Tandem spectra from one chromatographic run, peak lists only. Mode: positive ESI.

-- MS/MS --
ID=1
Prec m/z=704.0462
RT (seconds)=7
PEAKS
644.0108   1.00
602.0278   0.10
645.0178   0.08
582.0169   0.05

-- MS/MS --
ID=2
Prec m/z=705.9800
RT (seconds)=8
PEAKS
644.0114   1.00
645.0105   0.26
705.9797   0.25
602.0235   0.16
428.8503   0.05

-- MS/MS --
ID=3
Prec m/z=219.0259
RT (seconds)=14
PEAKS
148.0617   1.00
160.0609   0.39
202.1081   0.26
136.0618   0.16
84.0822   0.04
104.1073   0.04
121.0486   0.04
170.9899   0.04
149.0619   0.04
161.0666   0.04

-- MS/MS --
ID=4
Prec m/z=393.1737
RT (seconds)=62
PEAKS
393.1739   1.00
209.0793   0.21
211.0945   0.07
208.0642   0.06
177.0483   0.05
222.9804   0.05

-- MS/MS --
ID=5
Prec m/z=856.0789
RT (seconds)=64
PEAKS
235.0571   1.00
644.0093   0.31
236.0606   0.16
645.0161   0.05

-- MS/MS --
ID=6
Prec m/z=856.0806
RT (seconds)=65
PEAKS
235.0572   1.00
644.0111   0.28
236.0622   0.13
645.0216   0.04

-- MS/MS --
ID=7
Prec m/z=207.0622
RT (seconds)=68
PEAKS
118.0647   1.00
146.0590   0.92
143.0720   0.49
144.0783   0.45
115.0550   0.34
142.0644   0.31
130.0645   0.28
117.0673   0.27
147.0642   0.23
132.0797   0.18

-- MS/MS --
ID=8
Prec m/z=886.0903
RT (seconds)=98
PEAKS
265.0680   1.00
644.0101   0.28
265.1403   0.22
266.0743   0.08
645.0239   0.07
267.1589   0.05
267.0670   0.04

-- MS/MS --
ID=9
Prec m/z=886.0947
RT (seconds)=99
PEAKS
265.0680   1.00
644.0091   0.32
266.0704   0.12
265.1425   0.10
269.0969   0.03

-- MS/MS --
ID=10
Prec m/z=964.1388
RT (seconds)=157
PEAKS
644.0109   1.00
343.1118   0.28
645.0146   0.14
344.1211   0.08
341.1190   0.05

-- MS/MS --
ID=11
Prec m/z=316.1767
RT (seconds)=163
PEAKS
150.0772   1.00
210.1342   0.52
316.1757   0.46
192.1232   0.44
107.0475   0.27
163.0975   0.24
171.0982   0.13
149.0648   0.10
269.1405   0.10
108.0553   0.09

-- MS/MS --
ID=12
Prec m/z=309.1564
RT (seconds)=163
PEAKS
275.0906   1.00
225.0753   0.82
181.0491   0.74
231.0653   0.41
151.0387   0.35
129.0263   0.27
173.0521   0.24
260.0681   0.24
276.0952   0.16
182.0504   0.15

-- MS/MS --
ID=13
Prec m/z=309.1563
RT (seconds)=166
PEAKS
275.0908   1.00
225.0748   0.71
181.0494   0.70
129.0262   0.42
151.0387   0.32
231.0644   0.25
173.0517   0.25
276.0938   0.19
260.0678   0.19
226.0777   0.14

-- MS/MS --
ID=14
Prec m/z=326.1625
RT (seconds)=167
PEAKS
220.1182   1.00
148.0611   0.33
326.1613   0.26
221.1238   0.10
107.0505   0.09
136.0588   0.08
267.1148   0.04
246.1106   0.04

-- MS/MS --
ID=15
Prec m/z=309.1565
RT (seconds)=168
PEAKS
275.0913   1.00
181.0490   0.81
225.0758   0.69
129.0257   0.42
231.0647   0.40
151.0384   0.31
173.0527   0.21
260.0677   0.21
276.0945   0.15
280.1192   0.09

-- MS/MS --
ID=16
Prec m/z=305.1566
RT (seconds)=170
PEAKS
137.0593   1.00
305.1559   0.93
275.0914   0.29
225.0749   0.25
181.0495   0.25
129.0261   0.15
122.0358   0.12
151.0386   0.11
138.0630   0.10
231.0640   0.09

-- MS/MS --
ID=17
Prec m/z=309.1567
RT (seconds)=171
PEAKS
275.0910   1.00
181.0492   0.76
225.0753   0.75
129.0260   0.38
231.0644   0.33
151.0385   0.28
173.0522   0.22
260.0681   0.19
276.0942   0.14
226.0783   0.11

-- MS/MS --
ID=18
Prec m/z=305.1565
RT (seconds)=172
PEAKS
305.1567   1.00
137.0592   0.33
275.0910   0.32
181.0490   0.27
225.0753   0.26
129.0258   0.21
231.0649   0.13
151.0383   0.10
260.0663   0.09
242.0585   0.06

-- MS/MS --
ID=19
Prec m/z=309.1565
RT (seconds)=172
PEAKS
275.0907   1.00
225.0752   0.83
181.0491   0.77
129.0256   0.40
231.0647   0.39
151.0381   0.25
173.0515   0.23
260.0673   0.21
276.0941   0.16
226.0789   0.09

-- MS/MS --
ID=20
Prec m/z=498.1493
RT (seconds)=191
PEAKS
185.0805   1.00
317.0847   0.25
283.1490   0.24
153.0550   0.22
471.1121   0.17
206.0559   0.11
441.1713   0.10
186.0844   0.10
411.1294   0.10
194.0552   0.09

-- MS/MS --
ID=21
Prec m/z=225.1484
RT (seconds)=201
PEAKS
207.1490   1.00
179.1532   0.43
96.0687   0.24
109.0763   0.14
208.1511   0.11
117.0697   0.08
95.0602   0.07
95.0864   0.07
141.0214   0.06
123.0911   0.05

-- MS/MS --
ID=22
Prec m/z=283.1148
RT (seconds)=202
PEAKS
265.1400   1.00
283.1152   0.83
281.1346   0.44
172.0608   0.20
144.0656   0.13
107.0855   0.09
266.1404   0.07
109.0653   0.07
111.0818   0.07
123.0431   0.07

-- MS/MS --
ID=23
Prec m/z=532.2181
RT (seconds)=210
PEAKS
473.1444   1.00
474.1477   0.26
275.0912   0.15
532.2173   0.08
297.1124   0.06
265.0857   0.06
342.1100   0.06
325.1071   0.06
293.0812   0.04
475.1501   0.04

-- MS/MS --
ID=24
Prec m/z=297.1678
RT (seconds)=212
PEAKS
295.0706   1.00
297.1670   0.80
222.0784   0.64
221.0708   0.25
223.0839   0.24
141.0661   0.13
251.0813   0.11
295.1508   0.07
149.0601   0.06
249.0681   0.06

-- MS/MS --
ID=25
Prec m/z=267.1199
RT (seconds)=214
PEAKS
267.1215   1.00
265.1412   0.22
145.1001   0.19
149.0963   0.15
121.0641   0.14
181.1337   0.11
179.1200   0.11
249.1467   0.11
221.1498   0.11
161.1308   0.11

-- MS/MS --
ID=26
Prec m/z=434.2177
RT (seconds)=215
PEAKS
193.0858   1.00
183.0648   0.87
107.0497   0.78
155.0699   0.58
123.0439   0.43
434.2173   0.29
87.0442   0.27
252.1597   0.21
194.0895   0.17
184.0679   0.13

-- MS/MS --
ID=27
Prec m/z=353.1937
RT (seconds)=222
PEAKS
353.1937   1.00
351.1780   0.19
167.0705   0.11
351.1422   0.09
122.0960   0.07
98.9748   0.07
150.0916   0.05
180.0658   0.05
249.1125   0.05
205.0860   0.04

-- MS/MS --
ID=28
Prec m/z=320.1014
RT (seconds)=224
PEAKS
164.0700   1.00
136.0763   0.44
124.0746   0.29
98.9757   0.13
182.0832   0.12
167.0719   0.07
165.0748   0.07
96.0826   0.05
181.0470   0.05
132.0896   0.05

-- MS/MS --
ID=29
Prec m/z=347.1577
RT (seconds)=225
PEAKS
347.1571   1.00
204.0628   0.75
345.1425   0.30
153.0529   0.11
137.0606   0.11
125.0587   0.11
136.0649   0.08
107.0479   0.08
222.0719   0.08
181.0505   0.08

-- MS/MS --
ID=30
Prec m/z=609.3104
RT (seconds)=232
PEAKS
609.3094   1.00
592.3854   0.78
593.3892   0.24
351.1793   0.14
307.1518   0.13
249.1116   0.11
353.1929   0.11
181.0492   0.10
323.1449   0.08
293.1370   0.07

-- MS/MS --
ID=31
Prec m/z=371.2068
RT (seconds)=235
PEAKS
369.2238   1.00
133.1007   0.23
351.2115   0.19
137.0966   0.19
135.0803   0.07
107.0856   0.06
149.1313   0.06
191.1422   0.05
137.0611   0.05
141.0649   0.04

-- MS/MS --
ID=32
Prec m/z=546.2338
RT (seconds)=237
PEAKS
487.1604   1.00
488.1643   0.28
103.0394   0.11
546.2331   0.11
333.0966   0.07
427.1401   0.06
411.1075   0.06
225.0757   0.05
489.1659   0.05
383.1121   0.04

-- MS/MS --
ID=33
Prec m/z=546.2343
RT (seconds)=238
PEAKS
487.1607   1.00
488.1639   0.28
333.0971   0.24
411.1079   0.19
225.0757   0.17
103.0393   0.15
546.2338   0.14
383.1136   0.08
427.1375   0.06
351.0865   0.06

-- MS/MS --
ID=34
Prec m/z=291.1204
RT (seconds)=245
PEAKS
291.1203   1.00
183.1149   0.07
289.1030   0.07
165.1020   0.06
123.0812   0.05
137.0601   0.05
189.0458   0.04
245.0692   0.04
149.0960   0.04
227.0609   0.04

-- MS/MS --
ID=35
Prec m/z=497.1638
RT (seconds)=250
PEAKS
497.1643   1.00
107.0492   0.26
268.0974   0.14
495.2566   0.11
357.1171   0.09
291.0909   0.08
187.1126   0.08
259.0912   0.07
158.9955   0.07
181.0503   0.06

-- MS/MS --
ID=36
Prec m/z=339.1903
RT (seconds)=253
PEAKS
164.0705   1.00
136.0759   0.34
182.0813   0.15
165.0743   0.08
124.0760   0.05
137.0787   0.03
152.0705   0.03
267.1552   0.03

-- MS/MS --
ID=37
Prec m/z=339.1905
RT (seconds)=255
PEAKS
164.0707   1.00
136.0758   0.39
182.0814   0.15
165.0738   0.09
137.0790   0.04
337.1642   0.04
126.0916   0.03
337.1949   0.03

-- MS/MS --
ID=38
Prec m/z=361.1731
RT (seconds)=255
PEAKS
331.0451   1.00
361.1721   0.76
204.0625   0.74
167.0708   0.22
346.0668   0.21
303.0509   0.19
313.0365   0.15
332.0481   0.14
220.1319   0.14
205.0654   0.09

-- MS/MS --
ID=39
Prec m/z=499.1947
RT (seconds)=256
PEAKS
499.1956   1.00
497.2670   0.14
497.1755   0.09
233.0785   0.04
291.1201   0.04
293.1347   0.04
151.0407   0.04
291.1613   0.03
180.1035   0.03
166.0846   0.03

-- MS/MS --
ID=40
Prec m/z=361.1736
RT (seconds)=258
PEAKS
331.0451   1.00
361.1726   0.49
204.0627   0.36
346.0684   0.15
303.0503   0.14
332.0479   0.13
313.0356   0.13
300.0609   0.11
328.0584   0.05
169.0130   0.05

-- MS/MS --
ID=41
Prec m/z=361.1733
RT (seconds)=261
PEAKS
361.1714   1.00
204.0642   0.78
144.0818   0.25
282.1474   0.15
342.1692   0.14
168.0797   0.09
286.1815   0.09
180.0791   0.09
148.0710   0.08
123.0815   0.08

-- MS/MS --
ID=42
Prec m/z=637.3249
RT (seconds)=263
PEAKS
344.1737   1.00
637.3250   0.38
343.1664   0.37
345.1771   0.21
469.2580   0.18
512.2407   0.12
470.2621   0.06
513.2443   0.04

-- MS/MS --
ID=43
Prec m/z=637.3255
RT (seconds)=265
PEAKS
344.1739   1.00
343.1659   0.33
637.3246   0.31
345.1770   0.20
469.2577   0.15
512.2405   0.11
470.2624   0.05
513.2430   0.03

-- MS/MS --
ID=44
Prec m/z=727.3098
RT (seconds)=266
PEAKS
303.0868   1.00
304.0901   0.18
151.0393   0.10
293.1861   0.07
168.1019   0.05
180.1023   0.04

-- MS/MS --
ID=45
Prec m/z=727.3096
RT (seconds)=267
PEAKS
303.0869   1.00
304.0899   0.17
151.0391   0.12
293.1868   0.07
168.1024   0.05
180.1024   0.04

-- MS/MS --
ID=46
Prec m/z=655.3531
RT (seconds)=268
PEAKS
655.3510   1.00
341.1474   0.60
351.2134   0.25
335.1836   0.25
133.0878   0.22
205.0466   0.20
351.1761   0.15
429.1550   0.13
303.1343   0.12
653.3531   0.12

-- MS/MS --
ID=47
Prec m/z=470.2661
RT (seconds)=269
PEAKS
345.1811   1.00
470.2656   0.43
344.1731   0.35
467.2635   0.21
346.1852   0.19
156.0766   0.17
166.0866   0.14
468.2636   0.10
110.0720   0.07
468.3054   0.07

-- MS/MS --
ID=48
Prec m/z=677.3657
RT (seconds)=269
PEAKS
677.3660   1.00
351.2157   0.37
335.1835   0.25
365.1939   0.23
367.2085   0.19
351.1780   0.16
133.0862   0.12
674.3560   0.11
555.2833   0.10
431.2050   0.10

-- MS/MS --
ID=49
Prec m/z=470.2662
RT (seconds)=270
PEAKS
345.1816   1.00
470.2658   0.57
346.1850   0.22
166.0864   0.10
344.1747   0.05
126.0915   0.05
285.1609   0.05
180.1019   0.04
467.2615   0.03
347.1892   0.03

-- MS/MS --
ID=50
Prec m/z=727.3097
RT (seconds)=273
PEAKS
303.0868   1.00
725.2455   0.25
304.0910   0.18
180.1020   0.12
592.2357   0.05
151.0391   0.05
293.1870   0.04

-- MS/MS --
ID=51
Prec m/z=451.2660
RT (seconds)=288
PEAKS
451.2667   1.00
449.2520   0.48
430.3311   0.42
449.2193   0.27
431.3359   0.17
433.2562   0.10
335.1460   0.07
128.0710   0.06
335.1833   0.06
435.2714   0.05

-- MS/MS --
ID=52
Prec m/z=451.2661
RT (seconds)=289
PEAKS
451.2666   1.00
430.3334   0.84
431.3355   0.46
449.2517   0.37
449.2211   0.19
433.2578   0.10
335.1829   0.08
432.3391   0.06
273.2209   0.06
161.1320   0.05

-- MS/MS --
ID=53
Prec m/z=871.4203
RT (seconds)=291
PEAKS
871.4199   1.00
748.3394   0.36
684.3773   0.29
305.0708   0.18
749.3458   0.17
869.4012   0.16
685.3804   0.14
593.3354   0.11
700.3715   0.10
579.2402   0.09

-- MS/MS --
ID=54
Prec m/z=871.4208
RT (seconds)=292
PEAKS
593.3339   1.00
468.2508   0.65
594.3375   0.39
871.4172   0.34
748.3437   0.17
469.2558   0.16
684.3793   0.15
869.4024   0.13
595.3426   0.12
344.1723   0.10

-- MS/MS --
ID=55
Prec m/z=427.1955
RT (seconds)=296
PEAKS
301.1923   1.00
427.1943   0.77
425.2153   0.45
209.0792   0.33
425.2484   0.29
302.1953   0.26
300.1850   0.16
225.1117   0.12
424.2405   0.09
122.0959   0.09

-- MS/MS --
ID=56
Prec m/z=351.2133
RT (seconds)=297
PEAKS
351.2147   1.00
349.1992   0.18
349.1613   0.06
251.1252   0.06
333.2036   0.04
257.1309   0.03
145.1021   0.03
227.1776   0.03
149.0965   0.03
171.1157   0.03

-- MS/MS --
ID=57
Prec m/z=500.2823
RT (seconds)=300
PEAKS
500.2820   1.00
380.3328   0.84
381.3353   0.24
382.3398   0.03

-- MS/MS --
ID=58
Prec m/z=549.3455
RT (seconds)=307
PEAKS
300.1838   1.00
299.1765   0.65
549.3454   0.39
301.1889   0.27
425.2677   0.23
424.2610   0.22
426.2747   0.13
302.1927   0.03
547.3302   0.03
427.2791   0.03

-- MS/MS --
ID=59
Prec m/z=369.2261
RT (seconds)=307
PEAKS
369.2247   1.00
367.2107   0.61
95.0859   0.05
133.0996   0.05
367.1703   0.05
163.1121   0.05
207.0981   0.04
165.0914   0.04
93.0706   0.04
135.0831   0.03

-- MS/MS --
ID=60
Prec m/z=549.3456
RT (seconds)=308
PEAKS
300.1840   1.00
299.1766   0.56
549.3457   0.29
301.1875   0.20
425.2682   0.19
424.2609   0.12
426.2727   0.06

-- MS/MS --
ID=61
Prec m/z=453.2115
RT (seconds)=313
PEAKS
453.2109   1.00
451.2681   0.60
309.1682   0.09
433.2585   0.08
251.1262   0.08
335.1852   0.06
209.0784   0.05
450.2578   0.05
291.1577   0.03
393.2276   0.02

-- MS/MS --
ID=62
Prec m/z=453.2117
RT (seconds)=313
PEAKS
453.2107   1.00
451.2681   0.81
433.2572   0.11
251.1255   0.09
309.1681   0.09
209.0783   0.07
450.2537   0.06
335.1835   0.05
291.1578   0.03
293.1355   0.03

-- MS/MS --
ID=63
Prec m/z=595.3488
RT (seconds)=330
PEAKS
593.3345   1.00
595.3474   0.74
470.2666   0.32
301.1565   0.25
345.1812   0.22
180.1030   0.14
592.3212   0.13
471.2721   0.12
379.2103   0.07
377.1974   0.06

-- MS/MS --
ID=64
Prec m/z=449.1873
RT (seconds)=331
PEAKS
204.0445   1.00
278.1399   0.87
447.2378   0.86
449.1892   0.85
124.0869   0.78
186.0332   0.70
150.0559   0.68
134.0600   0.63
216.1386   0.60
218.1535   0.35

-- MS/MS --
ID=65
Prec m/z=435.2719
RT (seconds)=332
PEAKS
435.2727   1.00
433.2566   0.50
433.2226   0.42
141.0662   0.06
125.0958   0.04
419.2475   0.04
389.2324   0.03
227.1287   0.03
417.2624   0.03
432.2388   0.03

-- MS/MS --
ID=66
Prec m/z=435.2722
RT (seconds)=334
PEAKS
435.2724   1.00
433.2575   0.56
433.2233   0.39
141.0656   0.09
417.2647   0.04
204.0459   0.03
124.0862   0.03
389.2312   0.03
186.0330   0.03
159.1161   0.03

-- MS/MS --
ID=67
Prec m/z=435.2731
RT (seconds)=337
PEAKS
435.2731   1.00
433.2579   0.24
433.2229   0.15
141.0660   0.08
249.1462   0.04
204.0439   0.02
139.1126   0.02
124.0873   0.02
417.2635   0.02
389.2342   0.02

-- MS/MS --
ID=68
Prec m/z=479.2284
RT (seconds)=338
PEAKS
479.2272   1.00
477.2821   0.32
477.2484   0.23
476.2702   0.07
249.1084   0.06
165.0909   0.05
305.1373   0.04
149.0960   0.04
476.2372   0.04
153.0902   0.04

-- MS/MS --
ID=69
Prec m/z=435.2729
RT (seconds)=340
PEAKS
435.2734   1.00
433.2569   0.23
433.2240   0.13
249.1468   0.04
389.2307   0.02
417.2599   0.02
95.0868   0.02
139.1125   0.02
161.1315   0.01
385.3100   0.01

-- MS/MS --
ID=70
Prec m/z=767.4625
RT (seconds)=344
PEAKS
332.1873   1.00
303.1709   0.99
350.1976   0.49
622.3502   0.29
333.1899   0.29
304.1743   0.24
457.2701   0.19
765.4440   0.17
348.1807   0.15
749.4492   0.14

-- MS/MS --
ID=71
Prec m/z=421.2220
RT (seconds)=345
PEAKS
419.2418   1.00
421.2206   0.27
233.1158   0.10
149.0955   0.06
418.2649   0.05
418.2302   0.05
211.0950   0.04
105.0698   0.04
107.0861   0.04
401.2685   0.03

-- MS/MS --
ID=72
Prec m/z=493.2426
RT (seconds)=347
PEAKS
493.2433   1.00
249.1102   0.56
305.1379   0.29
491.2668   0.20
491.2964   0.19
250.1119   0.06
306.1402   0.06
245.1389   0.05
125.0959   0.05
267.1219   0.04

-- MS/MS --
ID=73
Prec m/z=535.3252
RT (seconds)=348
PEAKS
535.3251   1.00
533.3100   0.81
419.2423   0.43
477.2835   0.16
393.2269   0.16
533.4010   0.16
420.2478   0.12
184.0747   0.12
335.1856   0.10
532.2911   0.07

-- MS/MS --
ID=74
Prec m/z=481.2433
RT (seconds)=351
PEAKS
481.2443   1.00
479.2643   0.34
478.2854   0.07
149.0952   0.05
125.0958   0.05
237.1113   0.05
99.0446   0.04
151.1110   0.04
141.0917   0.04
180.1031   0.04

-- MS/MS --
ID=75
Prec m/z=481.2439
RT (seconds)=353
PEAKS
479.2631   1.00
481.2422   0.63
478.2507   0.17
437.2151   0.16
209.1187   0.15
149.0971   0.13
478.3022   0.13
133.1017   0.13
147.1169   0.12
189.1279   0.12

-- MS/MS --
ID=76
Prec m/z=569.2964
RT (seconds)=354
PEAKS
569.2956   1.00
566.3756   0.24
567.3110   0.22
381.1871   0.18
567.3500   0.15
227.1277   0.09
251.1269   0.09
395.2055   0.08
180.1024   0.07
409.2212   0.07

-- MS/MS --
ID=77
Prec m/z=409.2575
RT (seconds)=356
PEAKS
409.2549   1.00
407.2409   0.65
407.2105   0.24
133.1021   0.08
105.0725   0.08
159.1192   0.08
95.0848   0.08
119.0856   0.08
355.2675   0.07
125.0971   0.07

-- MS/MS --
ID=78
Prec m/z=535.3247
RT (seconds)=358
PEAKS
535.3247   1.00
533.3096   0.86
533.3832   0.19
125.0969   0.18
393.2278   0.13
373.2243   0.13
171.1019   0.11
245.1381   0.10
111.0809   0.10
387.2421   0.09

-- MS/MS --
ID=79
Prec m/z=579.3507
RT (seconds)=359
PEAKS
577.3375   1.00
579.3513   0.84
576.3209   0.19
463.2682   0.14
437.2513   0.11
521.3125   0.10
461.2540   0.10
363.2179   0.10
519.2932   0.08
227.1290   0.08

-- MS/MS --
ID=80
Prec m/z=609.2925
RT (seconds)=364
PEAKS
609.2908   1.00
607.3394   0.19
209.0791   0.14
423.2016   0.13
435.2022   0.10
421.1872   0.08
227.1289   0.05
606.3737   0.05
606.3281   0.05
251.1274   0.04

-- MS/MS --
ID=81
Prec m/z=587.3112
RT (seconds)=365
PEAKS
584.3159   1.00
585.3177   0.36
227.1282   0.18
171.1022   0.14
396.2093   0.14
245.1376   0.11
125.0974   0.10
213.1124   0.08
123.0813   0.08
399.2043   0.08

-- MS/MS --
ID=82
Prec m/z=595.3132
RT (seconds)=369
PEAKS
595.3125   1.00
593.3320   0.27
209.0794   0.15
407.2054   0.12
409.2222   0.11
435.2026   0.08
592.3251   0.05
470.2674   0.03
377.1969   0.03
410.2215   0.03

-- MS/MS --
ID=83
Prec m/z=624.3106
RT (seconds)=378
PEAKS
622.0323   1.00
540.0096   0.11
477.9924   0.04
558.0201   0.03

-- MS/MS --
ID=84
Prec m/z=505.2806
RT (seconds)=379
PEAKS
317.1732   1.00
505.2794   0.56
503.3003   0.46
318.1768   0.18
502.2881   0.06
333.2001   0.05
109.1022   0.04
135.1164   0.04
147.1191   0.03
319.1791   0.03

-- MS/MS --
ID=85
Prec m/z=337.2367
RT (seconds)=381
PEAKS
337.2366   1.00
335.2198   0.30
245.0691   0.11
107.0867   0.10
105.0701   0.09
120.0892   0.07
147.1169   0.07
167.0719   0.06
203.0602   0.06
145.1022   0.06

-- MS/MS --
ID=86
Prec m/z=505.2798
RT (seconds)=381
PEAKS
503.2993   1.00
503.3324   0.65
505.2839   0.52
317.1740   0.39
318.1771   0.14
437.1965   0.12
502.2964   0.10
119.0864   0.09
125.0958   0.08
277.1783   0.06

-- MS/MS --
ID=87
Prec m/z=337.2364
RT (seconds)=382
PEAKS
337.2357   1.00
335.1862   0.11
335.2216   0.11
131.0862   0.06
195.1036   0.06
135.1182   0.06
105.0696   0.06
161.0948   0.05
147.1178   0.05
193.1229   0.04

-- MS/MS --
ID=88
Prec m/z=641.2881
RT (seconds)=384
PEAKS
453.1820   1.00
641.2859   0.98
227.1280   0.80
471.1925   0.36
639.3428   0.28
639.3671   0.26
263.0814   0.23
454.1836   0.21
245.0720   0.16
638.3707   0.15

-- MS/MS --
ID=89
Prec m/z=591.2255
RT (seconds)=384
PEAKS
137.0604   1.00
589.3345   0.86
589.3726   0.62
407.2052   0.38
205.0511   0.36
227.1292   0.34
203.1059   0.29
588.3397   0.27
189.0912   0.25
247.0603   0.25

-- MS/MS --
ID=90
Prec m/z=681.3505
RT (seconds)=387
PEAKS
681.3497   1.00
679.4613   0.78
679.3671   0.50
678.4019   0.16
493.2453   0.13
227.1261   0.10
267.1205   0.08
365.2311   0.08
494.2448   0.06
437.2144   0.06

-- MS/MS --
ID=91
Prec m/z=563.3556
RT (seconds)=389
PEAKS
563.3575   1.00
561.3404   0.86
447.2763   0.10
505.3197   0.09
560.3307   0.09
421.2574   0.09
125.0964   0.06
448.2803   0.06
363.2164   0.06
347.1885   0.05

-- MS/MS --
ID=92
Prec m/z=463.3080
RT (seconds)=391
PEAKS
271.2068   1.00
253.1959   0.57
461.2867   0.30
272.2103   0.28
461.2563   0.27
289.2173   0.22
254.2033   0.20
145.1026   0.09
159.1167   0.07
357.2820   0.07

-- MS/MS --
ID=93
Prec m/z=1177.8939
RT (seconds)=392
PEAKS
357.2817   1.00
358.2848   0.37
375.2920   0.26
785.5985   0.22
786.6018   0.12
339.2708   0.08
376.2954   0.07
359.2878   0.05
767.5877   0.04
787.6061   0.03

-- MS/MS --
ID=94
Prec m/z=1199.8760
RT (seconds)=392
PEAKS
415.2852   1.00
416.2887   0.26
807.5806   0.19
433.2957   0.12
808.5839   0.11
417.2917   0.04
434.2992   0.03

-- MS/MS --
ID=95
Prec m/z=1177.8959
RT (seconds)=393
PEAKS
357.2820   1.00
358.2849   0.42
375.2921   0.28
785.5990   0.22
786.6027   0.12
339.2710   0.10
376.2955   0.08
359.2880   0.05
767.5884   0.05
393.3025   0.03

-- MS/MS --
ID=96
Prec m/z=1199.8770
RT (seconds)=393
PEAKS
415.2855   1.00
416.2891   0.26
807.5814   0.18
433.2961   0.13
808.5849   0.09
417.2919   0.04
434.2993   0.03

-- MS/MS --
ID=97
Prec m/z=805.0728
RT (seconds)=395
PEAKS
415.2851   1.00
416.2889   0.20
413.2696   0.17
433.2955   0.13
357.2817   0.13
414.2726   0.04
358.2841   0.03

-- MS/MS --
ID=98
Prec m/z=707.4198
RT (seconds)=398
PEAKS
149.0604   1.00
337.1069   0.30
357.2816   0.19
393.2279   0.17
391.2126   0.13
705.3874   0.13
393.2589   0.09
150.0633   0.08
397.3130   0.08
245.1395   0.08

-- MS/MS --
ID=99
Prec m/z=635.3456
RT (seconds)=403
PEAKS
635.3459   1.00
633.3623   0.67
249.1119   0.18
447.2390   0.14
337.1103   0.09
632.3535   0.09
409.2247   0.06
475.2354   0.05
417.2287   0.05
227.1275   0.05

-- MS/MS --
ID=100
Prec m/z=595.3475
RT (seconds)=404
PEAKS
595.3485   1.00
593.3367   0.36
409.2225   0.10
407.2420   0.09
592.3513   0.09
435.2405   0.06
227.1300   0.05
209.1158   0.05
275.1269   0.04
455.2353   0.04

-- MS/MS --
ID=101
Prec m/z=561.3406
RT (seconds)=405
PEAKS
561.3430   1.00
559.3294   0.65
227.1280   0.42
125.0966   0.15
245.1392   0.15
189.1128   0.11
447.2717   0.11
171.1011   0.09
505.3169   0.09
558.3115   0.07

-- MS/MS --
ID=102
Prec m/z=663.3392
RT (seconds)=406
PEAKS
663.3389   1.00
249.1106   0.17
475.2337   0.17
437.2198   0.08
661.3748   0.06
476.2366   0.05
227.1303   0.05
211.0945   0.03
337.1049   0.03
125.0966   0.02

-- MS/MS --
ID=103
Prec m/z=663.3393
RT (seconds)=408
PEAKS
663.3394   1.00
661.3923   0.28
249.1127   0.16
475.2356   0.16
660.3849   0.11
437.2159   0.11
227.1293   0.09
171.1036   0.06
339.2563   0.05
125.0954   0.05

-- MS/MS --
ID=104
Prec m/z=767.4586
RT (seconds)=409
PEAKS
767.4534   1.00
765.4367   0.39
764.4312   0.12
579.3544   0.11
227.1274   0.07
333.2006   0.05
125.0969   0.05
437.2180   0.05
580.3555   0.04
151.1120   0.04

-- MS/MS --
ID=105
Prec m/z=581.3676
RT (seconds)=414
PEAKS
581.3689   1.00
579.3517   0.93
578.3458   0.18
393.2653   0.07
363.2183   0.07
337.2335   0.06
463.2689   0.06
561.3471   0.05
353.1955   0.05
145.1016   0.05

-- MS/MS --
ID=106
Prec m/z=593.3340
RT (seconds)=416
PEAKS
593.3357   1.00
591.3516   0.67
590.3390   0.28
275.1246   0.24
575.3215   0.24
402.2347   0.17
590.4096   0.13
125.0949   0.12
227.1288   0.12
433.2522   0.11

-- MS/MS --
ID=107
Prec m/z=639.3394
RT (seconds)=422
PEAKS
639.3404   1.00
637.3628   0.37
451.2337   0.13
423.2013   0.08
465.2460   0.07
239.1261   0.07
437.2191   0.05
636.3775   0.05
449.2527   0.05
331.1891   0.04

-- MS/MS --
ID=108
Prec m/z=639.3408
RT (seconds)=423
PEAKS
639.3391   1.00
637.3593   0.32
451.2315   0.15
423.2010   0.14
465.2488   0.13
239.1276   0.10
227.1287   0.06
636.4136   0.05
466.2546   0.05
636.3664   0.05

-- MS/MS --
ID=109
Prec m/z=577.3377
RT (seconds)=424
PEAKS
577.3397   1.00
575.3282   0.89
275.1276   0.18
574.3495   0.13
227.1290   0.10
171.1031   0.10
461.2539   0.08
167.1066   0.07
393.2302   0.07
405.2308   0.07

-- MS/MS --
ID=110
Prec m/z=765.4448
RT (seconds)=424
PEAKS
765.4401   1.00
763.4305   0.36
762.4249   0.12
437.2102   0.07
227.1319   0.07
577.3342   0.07
579.3552   0.06
578.3370   0.05
171.1024   0.05
245.1448   0.04

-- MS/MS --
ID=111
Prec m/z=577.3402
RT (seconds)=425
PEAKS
577.3381   1.00
575.3223   0.62
575.3528   0.49
574.3475   0.10
275.1274   0.10
227.1306   0.10
125.0973   0.08
417.2224   0.07
361.1985   0.06
351.1795   0.06

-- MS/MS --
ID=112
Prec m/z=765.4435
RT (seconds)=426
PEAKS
765.4404   1.00
763.4227   0.56
227.1300   0.12
762.4548   0.11
762.4092   0.11
437.2245   0.11
577.3333   0.09
125.0955   0.09
189.1110   0.07
579.3533   0.06

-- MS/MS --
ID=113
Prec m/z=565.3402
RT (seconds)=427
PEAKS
563.3568   1.00
565.3403   0.86
562.3420   0.20
447.2731   0.07
227.1290   0.07
421.2574   0.06
125.0974   0.05
505.3188   0.05
142.9390   0.04
321.2093   0.04

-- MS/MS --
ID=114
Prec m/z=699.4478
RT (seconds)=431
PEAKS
699.4493   1.00
697.4310   0.15
696.3973   0.05
227.1308   0.04
365.1380   0.03
679.4025   0.02
366.1421   0.02
189.1116   0.02
165.0908   0.02
361.2398   0.02

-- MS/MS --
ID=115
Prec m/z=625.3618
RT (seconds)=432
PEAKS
622.0332   1.00
623.0360   0.24
540.0103   0.12
625.3619   0.06
477.9949   0.04
558.0215   0.04
475.9977   0.03
455.9900   0.03

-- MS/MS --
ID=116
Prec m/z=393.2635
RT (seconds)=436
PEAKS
393.2626   1.00
391.2426   0.13
125.0968   0.09
121.0646   0.09
151.0780   0.08
147.0816   0.08
249.1472   0.07
245.0708   0.07
81.0737   0.07
157.1008   0.06

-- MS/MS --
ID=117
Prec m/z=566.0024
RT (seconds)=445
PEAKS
565.9998   1.00
563.3580   0.26
564.3333   0.12
563.9974   0.08
407.2078   0.05
393.2261   0.04
379.2107   0.04
423.2028   0.04
365.1389   0.04
133.0855   0.04

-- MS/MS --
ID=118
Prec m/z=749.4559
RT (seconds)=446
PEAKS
749.4536   1.00
747.4373   0.04
133.0867   0.03
746.4443   0.02
89.0610   0.02
177.1134   0.02
291.2330   0.01
455.2327   0.01
227.1290   0.01
247.2050   0.01

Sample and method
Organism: Homo sapiens
Acquired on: maXis
Preparation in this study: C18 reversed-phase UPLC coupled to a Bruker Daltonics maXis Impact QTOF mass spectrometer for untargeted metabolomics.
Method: C18 RP-UPLC, Bruker maXis Impact
Dataset: ONR Fecal match - ONR Plasma match
